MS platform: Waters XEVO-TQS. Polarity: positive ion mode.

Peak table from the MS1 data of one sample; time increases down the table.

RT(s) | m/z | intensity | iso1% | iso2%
378 | 109.781 | 4.6e6 | - | -
378 | 124.310 | 4.2e6 | - | -
378 | 59.729 | 4.0e6 | - | -
378 | 375.914 | 3.7e6 | - | -
378 | 192.987 | 3.5e6 | - | -
378 | 151.128 | 3.3e6 | - | -
378 | 119.190 | 2.5e6 | - | -
378 | 284.963 | 2.5e6 | - | -
379 | 376.170 | 3.8e6 | - | -
379 | 376.362 | 3.6e6 | - | -
379 | 98.004 | 3.2e6 | - | -
379 | 98.132 | 3.1e6 | - | -
379 | 121.622 | 2.9e6 | - | -
380 | 153.304 | 8.9e6 | - | -
380 | 390.379 | 7.9e6 | - | -
380 | 390.827 | 5.3e6 | - | -
380 | 390.891 | 3.8e6 | - | -
380 | 97.876 | 3.7e6 | - | -
380 | 97.620 | 3.3e6 | - | -
380 | 376.042 | 3.1e6 | - | -
380 | 284.899 | 3.0e6 | - | -
380 | 132.567 | 3.0e6 | - | -
381 | 389.547 | 1.0e7 | - | -
381 | 390.443 | 8.1e6 | - | -
381 | 390.635 | 5.0e6 | - | -
381 | 390.763 | 4.7e6 | - | -
381 | 94.740 | 3.5e6 | - | -
381 | 67.921 | 3.5e6 | - | -
381 | 207.069 | 3.4e6 | - | -
381 | 58.001 | 3.4e6 | - | -
381 | 122.070 | 3.3e6 | - | -
381 | 193.884 | 3.2e6 | - | -
381 | 123.542 | 3.2e6 | - | -
382 | 390.315 | 9.9e6 | - | -
382 | 390.507 | 5.4e6 | - | -
382 | 390.699 | 5.3e6 | - | -
382 | 391.083 | 4.8e6 | - | -
382 | 390.955 | 4.3e6 | - | -
382 | 69.458 | 3.7e6 | - | -
382 | 391.147 | 3.7e6 | - | -
382 | 176.986 | 3.3e6 | - | -
382 | 176.858 | 3.0e6 | - | -
382 | 68.177 | 2.9e6 | - | -
382 | 84.307 | 2.9e6 | - | -
382 | 179.738 | 2.9e6 | - | -
383 | 70.162 | 8.7e6 | - | -
383 | 391.019 | 5.1e6 | - | -
383 | 153.432 | 4.8e6 | - | -
383 | 55.632 | 4.0e6 | - | -
383 | 67.985 | 3.5e6 | - | -
383 | 137.751 | 3.3e6 | - | -
383 | 118.934 | 3.1e6 | - | -
383 | 232.735 | 2.9e6 | - | -
383 | 150.872 | 2.6e6 | - | -
384 | 57.873 | 4.5e6 | - | -
384 | 67.665 | 4.1e6 | - | -
384 | 95.188 | 4.0e6 | - | -
384 | 67.857 | 3.9e6 | - | -
384 | 95.956 | 3.3e6 | - | -
384 | 125.910 | 2.8e6 | - | -
385 | 389.483 | 6.1e6 | - | -
385 | 69.010 | 3.7e6 | - | -
385 | 375.850 | 3.3e6 | - | -
386 | 136.535 | 4.0e6 | - | -
386 | 152.344 | 3.2e6 | - | -
387 | 83.987 | 6.0e6 | - | -
387 | 83.731 | 5.4e6 | - | -
387 | 68.625 | 3.7e6 | - | -
387 | 68.113 | 3.5e6 | - | -
387 | 122.134 | 3.3e6 | - | -
387 | 176.922 | 2.8e6 | - | -
387 | 148.952 | 2.5e6 | - | -
388 | 55.120 | 5.3e6 | - | -
388 | 55.760 | 5.2e6 | - | -
388 | 109.717 | 5.2e6 | - | -
388 | 414.701 | 4.8e6 | - | -
388 | 55.056 | 4.8e6 | - | -
388 | 55.696 | 4.4e6 | - | -
388 | 55.184 | 3.8e6 | - | -
388 | 95.892 | 3.5e6 | - | -
388 | 68.946 | 3.3e6 | - | -
388 | 136.471 | 3.3e6 | - | -
388 | 54.608 | 3.2e6 | - | -
388 | 192.795 | 3.0e6 | - | -
388 | 121.046 | 3.0e6 | - | -
388 | 109.589 | 2.9e6 | - | -
389 | 415.213 | 6.6e6 | - | -
389 | 414.829 | 6.2e6 | - | -
389 | 110.229 | 4.7e6 | - | -
389 | 68.882 | 4.5e6 | - | -
389 | 83.539 | 3.9e6 | - | -
389 | 67.985 | 3.8e6 | - | -
389 | 69.074 | 3.7e6 | - | -
389 | 70.354 | 3.6e6 | - | -
389 | 88.723 | 3.6e6 | - | -
389 | 68.818 | 3.4e6 | - | -
389 | 192.731 | 2.6e6 | - | -
390 | 183.387 | 1.0e7 | - | -
390 | 109.845 | 6.3e6 | - | -
390 | 415.085 | 4.8e6 | - | -
390 | 54.864 | 4.4e6 | - | -
390 | 121.814 | 4.1e6 | - | -
390 | 94.676 | 4.1e6 | - | -
390 | 54.736 | 4.1e6 | - | -
390 | 54.800 | 3.9e6 | - | -
390 | 415.277 | 3.8e6 | - | -
390 | 431.791 | 3.3e6 | - | -
390 | 118.870 | 3.2e6 | - | -
391 | 414.957 | 7.2e6 | - | -
391 | 414.765 | 5.3e6 | - | -
391 | 415.021 | 5.2e6 | - | -
391 | 414.573 | 5.1e6 | - | -
391 | 415.149 | 5.1e6 | - | -
391 | 415.341 | 4.7e6 | - | -
391 | 133.207 | 4.7e6 | - | -
391 | 431.983 | 3.8e6 | - | -
391 | 132.567 | 3.7e6 | - | -
391 | 110.293 | 3.6e6 | - | -
391 | 431.855 | 3.5e6 | - | -
391 | 80.850 | 3.1e6 | - | -
391 | 436.655 | 3.1e6 | - | -
391 | 58.001 | 3.1e6 | - | -
391 | 60.241 | 3.1e6 | - | -
391 | 149.144 | 3.0e6 | - | -
391 | 259.105 | 2.6e6 | - | -
392 | 82.515 | 1.0e7 | - | -
392 | 83.347 | 1.0e7 | - | -
392 | 414.893 | 6.8e6 | - | -
392 | 132.951 | 6.1e6 | - | -
392 | 83.795 | 4.6e6 | - | -
392 | 414.637 | 4.5e6 | - | -
392 | 292.835 | 4.1e6 | - | -
392 | 88.979 | 3.5e6 | - | -
392 | 164.761 | 3.3e6 | - | -
392 | 60.177 | 2.9e6 | - | -
393 | 99.476 | 8.3e6 | - | -
393 | 183.451 | 7.6e6 | - | -
393 | 100.436 | 6.2e6 | - | -
393 | 54.992 | 5.3e6 | - | -
393 | 132.759 | 4.7e6 | - | -
393 | 55.248 | 4.5e6 | - | -
393 | 176.986 | 3.9e6 | - | -
393 | 54.672 | 3.6e6 | - | -
393 | 95.252 | 3.2e6 | - | -
393 | 97.364 | 2.7e6 | - | -
394 | 110.101 | 4.8e6 | - | -
394 | 54.928 | 4.2e6 | - | -
394 | 176.794 | 4.2e6 | - | -
394 | 98.004 | 3.6e6 | - | -
394 | 178.906 | 3.4e6 | - | -
394 | 89.171 | 3.3e6 | - | -
394 | 279.906 | 3.0e6 | - | -
394 | 326.758 | 2.8e6 | - | -
395 | 84.179 | 4.9e6 | - | -
395 | 82.451 | 4.7e6 | - | -
395 | 88.595 | 4.3e6 | - | -
395 | 183.515 | 3.7e6 | - | -
395 | 133.271 | 3.5e6 | - | -
395 | 293.219 | 3.4e6 | - | -
395 | 96.020 | 3.3e6 | - | -
395 | 194.140 | 3.3e6 | - | -
395 | 56.273 | 3.0e6 | - | -
395 | 149.080 | 2.7e6 | - | -
396 | 123.030 | 4.0e6 | - | -
396 | 122.710 | 3.8e6 | - | -
396 | 165.017 | 3.4e6 | - | -
396 | 118.678 | 2.8e6 | - | -
397 | 121.750 | 3.8e6 | - | -
397 | 96.084 | 3.6e6 | - | -
399 | 84.243 | 4.6e6 | - | -
399 | 98.068 | 3.8e6 | - | -
399 | 177.114 | 3.6e6 | - | -
399 | 139.863 | 3.2e6 | - | -
399 | 122.198 | 3.1e6 | - | -
399 | 437.103 | 2.9e6 | - | -
400 | 122.070 | 5.0e6 | - | -
400 | 84.051 | 4.9e6 | - | -
400 | 122.646 | 4.4e6 | - | -
400 | 83.923 | 4.4e6 | - | -
400 | 139.991 | 4.3e6 | - | -
400 | 122.006 | 3.6e6 | - | -
400 | 277.026 | 3.4e6 | - | -
400 | 232.927 | 3.2e6 | - | -
400 | 124.118 | 3.1e6 | - | -
401 | 59.601 | 3.1e6 | - | -
401 | 436.783 | 3.1e6 | - | -
402 | 180.762 | 4.3e6 | - | -
402 | 96.468 | 3.3e6 | - | -
402 | 192.731 | 2.9e6 | - | -
403 | 121.942 | 3.5e6 | - | -
404 | 83.859 | 4.8e6 | - | -
404 | 84.115 | 4.8e6 | - | -
404 | 60.113 | 3.9e6 | - | -
404 | 193.051 | 3.7e6 | - | -
404 | 109.589 | 2.9e6 | - | -
405 | 125.654 | 8.4e6 | - | -
405 | 67.537 | 5.9e6 | - | -
405 | 168.089 | 4.6e6 | - | -
405 | 59.729 | 4.0e6 | - | -
406 | 69.650 | 1.0e7 | - | -
